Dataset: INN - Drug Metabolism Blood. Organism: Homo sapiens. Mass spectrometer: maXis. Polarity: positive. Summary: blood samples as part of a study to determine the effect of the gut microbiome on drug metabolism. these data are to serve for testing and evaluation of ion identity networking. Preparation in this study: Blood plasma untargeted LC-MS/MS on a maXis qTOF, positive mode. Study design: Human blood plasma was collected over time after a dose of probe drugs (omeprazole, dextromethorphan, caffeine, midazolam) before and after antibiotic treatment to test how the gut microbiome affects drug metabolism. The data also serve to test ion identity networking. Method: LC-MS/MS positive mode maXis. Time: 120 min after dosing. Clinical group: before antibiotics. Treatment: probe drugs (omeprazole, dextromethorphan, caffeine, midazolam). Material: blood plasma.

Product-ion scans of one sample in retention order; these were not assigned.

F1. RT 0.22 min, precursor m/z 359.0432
96.922  5
106.951  1
132.005  2
134.025  2
138.063  3
164.924  1
174.933  2
175.040  1
176.015  1
182.896  1
197.033  2
198.982  2
199.990  6
203.079  1
204.027  5
204.088  2
205.031  1
224.873  2
225.999  1
232.897  5
235.952  1
239.110  1
240.968  1
242.984  2
244.870  3
255.024  5
257.051  2
269.048  16
270.051  2
287.059  2
299.016  2
300.897  2
300.988  1
301.036  10
315.056  8
359.043  100

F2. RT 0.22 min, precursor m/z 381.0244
80.948  8
82.946  3
114.893  5
135.976  3
164.931  5
178.921  3
196.865  4
198.864  12
199.992  8
200.861  5
203.054  100
204.054  6
206.905  5
208.894  3
221.056  3
224.037  3
228.016  3
246.868  4
256.821  4
265.933  4
307.883  3
319.919  4
323.017  6
325.949  4
337.034  4
353.039  3
381.029  57

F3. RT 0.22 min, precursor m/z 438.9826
80.950  4
138.900  3
206.902  4
207.015  3
232.902  4
256.821  6
269.048  4
274.847  4
378.745  3
381.028  22
396.993  6
403.006  100
404.009  13

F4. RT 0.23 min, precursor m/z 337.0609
81.991  2
82.948  3
96.923  5
98.922  3
104.993  2
127.903  2
132.004  4
134.016  2
138.054  4
146.026  2
158.865  2
159.046  2
164.042  2
172.978  3
175.046  2
203.056  3
203.078  3
204.023  10
205.026  2
208.885  2
210.994  2
219.943  2
223.028  2
233.055  4
247.071  5
251.009  3
274.973  2
275.073  2
277.034  3
278.885  2
279.059  11
280.897  2
282.058  2
293.077  3
311.054  2
337.061  100

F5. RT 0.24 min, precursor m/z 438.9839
80.950  17
196.868  3
198.869  3
199.990  3
200.043  5
203.053  3
222.891  7
255.040  4
256.824  5
258.817  5
259.949  4
381.022  14
382.013  4
397.007  3
402.949  4
403.008  100
404.009  11
438.989  3

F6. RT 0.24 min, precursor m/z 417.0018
199.989  7
237.000  3
269.051  3
323.018  4
337.034  6
359.045  16
381.025  100
382.027  14

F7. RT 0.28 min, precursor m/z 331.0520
118.104  2
124.009  5
124.087  2
126.108  2
128.001  3
137.040  2
168.030  2
181.068  6
182.071  3
198.036  2
200.024  3
203.060  4
204.089  3
207.043  5
211.062  3
212.019  4
212.997  3
217.081  5
221.976  3
223.036  2
225.053  23
227.038  3
243.065  20
257.015  3
259.067  5
265.065  2
269.045  9
271.027  2
279.088  3
287.009  2
287.058  21
287.123  5
288.121  3
289.033  4
305.068  9
331.051  100

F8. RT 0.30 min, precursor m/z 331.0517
96.013  2
125.995  2
133.031  3
137.004  4
146.044  3
149.067  2
150.975  2
152.069  3
155.013  2
156.030  2
164.953  2
170.015  2
181.065  2
191.077  3
195.044  6
199.040  4
207.047  5
211.069  5
219.069  2
221.091  3
225.054  10
231.067  2
239.018  2
243.067  12
247.049  2
261.079  7
263.919  2
268.955  3
269.046  9
287.056  18
287.120  2
288.160  3
289.050  5
305.064  21
307.068  3
331.050  100

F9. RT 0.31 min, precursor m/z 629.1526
315.082  12
337.062  100
338.066  13
629.152  11

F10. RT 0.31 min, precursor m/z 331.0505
124.010  2
124.088  3
132.004  3
134.031  3
135.004  4
140.010  3
146.896  3
154.018  2
155.058  2
165.042  2
176.015  3
181.018  2
182.065  2
188.968  3
192.058  2
197.064  2
199.073  3
203.051  3
207.042  4
211.060  4
212.102  3
215.067  2
225.055  5
235.058  3
243.069  7
244.070  7
251.044  2
261.082  4
269.045  4
287.053  9
287.123  2
288.059  4
305.066  26
306.056  2
307.065  2
331.052  100

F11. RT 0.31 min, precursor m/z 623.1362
125.994  3
225.055  12
269.938  5
285.953  4
287.056  14
305.068  11
309.948  4
315.079  14
329.955  4
331.049  100
331.956  4
332.052  16
333.054  6
333.953  4
337.067  7
349.054  19
395.960  5
395.989  4
413.974  8
415.966  5
455.984  7
475.996  9
477.990  13
478.988  4
540.005  44
541.009  7
558.017  13
623.139  57

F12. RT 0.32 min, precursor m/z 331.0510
106.021  2
108.977  2
121.989  2
124.004  3
138.875  2
164.028  2
170.011  2
170.030  1
171.039  2
172.030  2
181.062  3
189.998  2
195.051  2
199.078  3
204.022  1
211.079  5
212.089  2
212.988  2
213.056  2
215.036  1
225.056  6
241.001  2
243.057  3
244.069  3
251.033  4
261.081  3
263.056  2
269.043  2
271.022  2
287.056  19
288.057  2
289.036  2
305.066  14
306.066  3
314.127  2
331.052  100

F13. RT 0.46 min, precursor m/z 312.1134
85.031  45
132.101  47
133.031  44
148.071  28
150.059  53
182.041  100
184.070  41
192.065  78
194.063  47
212.958  48
213.083  52
253.005  45
257.075  70
267.115  73
270.975  73
274.158  45
276.096  28

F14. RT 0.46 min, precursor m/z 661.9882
143.054  12
154.089  10
169.062  10
315.055  7
315.084  23
337.055  9
342.906  9
375.007  9
410.056  10
430.891  6
442.715  11
452.951  5
478.770  10
503.957  9
512.975  8
527.104  9
542.961  8
544.018  7
550.898  11
557.940  10
558.010  10
559.084  6
571.944  6
572.813  9
574.861  5
575.300  10
616.753  7
622.034  23
626.618  12
655.997  7
659.921  9
659.981  100

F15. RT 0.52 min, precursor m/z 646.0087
263.035  3
315.065  4
353.033  12
359.044  5
375.007  4
376.991  3
387.003  4
390.996  3
408.967  5
484.977  5
590.740  3
609.966  3
644.014  100

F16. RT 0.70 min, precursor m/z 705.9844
472.877  4
536.857  3
548.056  3
644.011  100
645.016  12
705.989  11

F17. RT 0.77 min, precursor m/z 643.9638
301.074  58
306.946  100
311.951  65
338.974  45
389.960  55
414.981  65
440.927  100
482.886  63
485.455  88
496.771  50
515.939  65
527.921  50
529.833  80
536.975  55
560.061  63
603.021  82
622.016  48
640.987  68

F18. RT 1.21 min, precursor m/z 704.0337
84.084  4
263.014  4
333.956  4
356.840  3
472.908  3
487.000  5
518.957  3
536.211  4
557.869  5
643.701  3
643.942  9
644.007  100
645.017  17
645.986  3
648.945  3
688.006  3

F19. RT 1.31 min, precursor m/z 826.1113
188.071  20
189.075  8
201.072  9
203.056  7
205.097  36
291.877  9
533.862  8
618.719  5
622.030  100
623.029  14
644.011  35
713.940  5
729.940  4
746.576  6
751.824  7
760.766  6
767.927  11
791.947  11

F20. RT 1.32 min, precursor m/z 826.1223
89.915  7
146.061  8
147.003  7
188.070  32
203.053  34
205.100  28
249.066  13
351.966  11
415.992  6
447.098  8
477.982  9
522.934  7
528.036  6
541.005  13
608.368  7
616.671  6
616.867  10
617.880  6
622.028  100
622.160  6
622.974  9
623.037  10
643.997  12
644.054  14
684.731  7
734.817  14
739.967  4
763.867  7
768.872  6
771.015  4
782.856  10

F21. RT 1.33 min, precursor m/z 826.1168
83.023  4
132.069  5
188.071  23
203.055  12
204.064  3
205.099  21
206.106  8
269.931  4
443.836  3
511.080  3
534.565  4
584.020  3
586.203  3
622.030  100
622.107  4
623.016  9
623.058  11
624.048  8
629.683  4
643.993  7

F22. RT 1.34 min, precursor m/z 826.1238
115.059  3
188.072  15
189.076  7
203.054  6
205.097  26
206.100  8
207.106  6
311.949  3
372.950  3
393.967  3
450.912  5
471.124  5
477.998  6
540.009  4
570.839  3
581.063  4
588.508  3
590.954  3
611.051  4
622.030  100
623.034  21
627.359  3
633.161  3
644.023  11
726.822  3
727.033  3

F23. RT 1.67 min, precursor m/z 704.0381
575.778  3
642.655  3
644.006  100
645.014  21
646.010  4

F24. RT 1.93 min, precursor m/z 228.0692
90.978  6
120.959  10
181.074  11
187.036  9
198.080  22
228.069  100

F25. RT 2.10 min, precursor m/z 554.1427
164.063  20
167.093  10
184.095  42
195.084  10
196.041  29
214.053  100
215.063  17
269.090  10
288.915  10
338.999  6
341.097  13
342.918  9
384.895  5
395.971  6
449.054  6
456.995  10
552.447  8
554.151  15

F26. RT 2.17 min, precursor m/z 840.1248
215.056  6
221.115  10
225.107  7
406.958  7
479.231  9
548.857  7
574.747  11
614.880  7
644.011  100
645.024  24
693.523  5
695.733  7
730.410  6
734.736  6
736.892  6
740.817  7
745.587  6
791.753  7
820.853  10

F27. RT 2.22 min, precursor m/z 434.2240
169.971  4
199.110  6
201.135  9
236.032  4
239.014  4
258.185  42
259.193  3
309.088  4
312.954  4
331.061  5
430.444  3
434.222  100

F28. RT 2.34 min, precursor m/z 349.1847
168.105  4
175.040  8
176.037  3
187.097  6
195.077  4
232.986  11
259.792  6
262.995  4
263.943  5
264.957  5
267.991  5
271.976  3
275.113  5
286.000  3
304.017  13
322.039  4
323.231  4
329.091  6
345.696  3
349.185  100

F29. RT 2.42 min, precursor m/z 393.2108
166.999  7
167.036  4
249.093  4
272.959  7
278.857  6
310.979  6
314.052  7
326.999  6
331.050  5
380.233  10
390.150  4
393.210  100

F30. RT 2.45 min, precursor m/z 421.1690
124.035  5
205.020  7
236.025  8
257.067  10
287.839  5
289.143  7
298.990  10
300.914  11
307.358  9
313.210  7
363.161  30
368.981  5
373.827  6
376.856  8
378.993  12
382.701  17
421.166  100

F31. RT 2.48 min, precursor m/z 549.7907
110.074  25
138.069  9
159.092  8
169.043  6
175.116  5
201.119  8
202.082  5
246.112  8
249.062  6
279.123  10
288.134  5
293.014  11
296.156  8
299.108  7
308.981  5
324.132  6
325.139  6
326.988  5
366.919  6
366.998  9
372.971  4
384.902  4
401.193  4
408.966  6
410.156  5
414.762  10
431.037  4
473.726  8
475.769  6
480.728  5
484.931  8
492.299  5
509.265  7
538.689  9
548.128  4
549.790  100

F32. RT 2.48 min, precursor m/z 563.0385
268.952  5
271.043  9
292.958  4
293.014  100
294.015  11
295.012  23
296.009  6
301.070  4
311.017  5
313.021  6
314.998  9
329.855  6
405.848  5
409.176  7
431.168  5
441.950  6
448.030  5
463.874  4
463.938  3
504.032  8
561.272  6

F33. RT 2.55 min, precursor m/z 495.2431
90.977  7
135.006  11
220.079  13
316.163  6
316.900  6
374.805  7
374.860  7
376.958  10
384.998  7
389.021  6
392.974  10
393.981  10
412.854  7
417.974  12
432.158  9
437.226  11
477.794  6
492.851  6
495.244  100

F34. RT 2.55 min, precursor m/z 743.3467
169.095  10
183.092  15
185.064  9
186.079  9
209.073  10
240.122  9
271.144  10
337.152  9
351.097  10
354.179  14
382.177  13
426.735  10
491.272  9
504.315  11
505.279  10
554.273  10
578.318  20
587.009  10
623.468  13
634.380  10
654.621  10
659.345  9
666.715  14
668.345  11
672.513  12
680.355  20
680.833  10
681.347  9
682.537  11
693.986  9
707.154  13
715.887  9
726.323  19
737.668  15
738.346  20
743.340  100

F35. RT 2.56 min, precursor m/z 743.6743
183.150  4
187.108  4
230.080  6
240.137  5
254.133  3
337.151  5
383.172  4
400.722  3
421.094  4
475.229  4
479.191  4
497.203  4
500.297  3
578.813  5
623.277  5
649.291  6
671.840  4
680.345  17
680.847  16
702.824  4
731.662  4
731.979  4
735.864  4
737.334  7
737.666  20
738.002  6
738.359  9
738.673  6
739.324  5
740.160  5
740.288  7
741.274  4
743.675  100

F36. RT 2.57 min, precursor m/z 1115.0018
135.006  13
159.065  31
268.116  11
314.099  12
344.974  18
482.705  25
590.893  11
680.877  24
763.878  15
769.335  14
824.888  13
831.945  13
879.630  14
883.584  18
883.687  24
922.309  13
962.601  13
968.644  16
974.587  12
978.794  12
1003.816  16
1004.050  11
1008.202  19
1037.769  19
1048.509  13
1056.354  28
1079.094  15
1081.973  13
1102.518  22
1107.501  11
1111.693  17
1113.323  16
1115.006  100

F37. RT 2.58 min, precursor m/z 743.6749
169.066  6
240.134  4
250.077  5
268.127  11
299.021  5
337.153  6
339.070  4
382.179  5
391.725  4
431.723  4
470.034  6
500.232  4
504.773  6
573.783  5
578.799  4
592.783  4
595.214  4
616.278  4
654.972  4
665.380  5
671.650  5
680.360  6
681.339  6
687.328  4
688.330  5
694.827  4
705.987  4
731.009  5
737.664  6
738.001  6
740.401  4
743.678  100

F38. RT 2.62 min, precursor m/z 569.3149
116.091  3
172.098  2
189.068  3
192.917  3
274.907  2
303.149  2
314.096  2
314.910  2
326.943  3
344.904  3
353.118  2
392.858  2
394.043  2
394.892  2
440.143  4
456.993  4
472.004  2
479.890  2
482.828  3
503.904  2
541.003  2
547.105  2
551.249  3
569.313  100

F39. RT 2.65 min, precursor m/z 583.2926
198.133  8
203.067  10
241.201  8
281.037  6
293.000  8
301.092  9
318.967  11
323.937  10
326.846  11
355.012  9
405.226  7
407.149  11
418.839  7
440.982  11
465.106  5
480.889  7
484.814  6
492.906  5
520.961  8
525.290  17
568.331  9
583.293  100

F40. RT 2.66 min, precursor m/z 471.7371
86.098  100
87.101  18
110.074  18
132.104  42
159.093  7
169.076  7
201.110  11
212.040  11
213.041  7
217.080  13
230.950  9
239.948  10
245.184  9
246.044  7
246.118  7
246.196  11
254.125  8
285.107  9
296.142  24
297.155  7
306.120  7
310.918  8
316.131  9
324.144  22
325.149  12
332.212  8
341.136  8
397.190  14
421.475  9
430.110  7
454.167  6
464.192  15
469.222  7
470.226  8
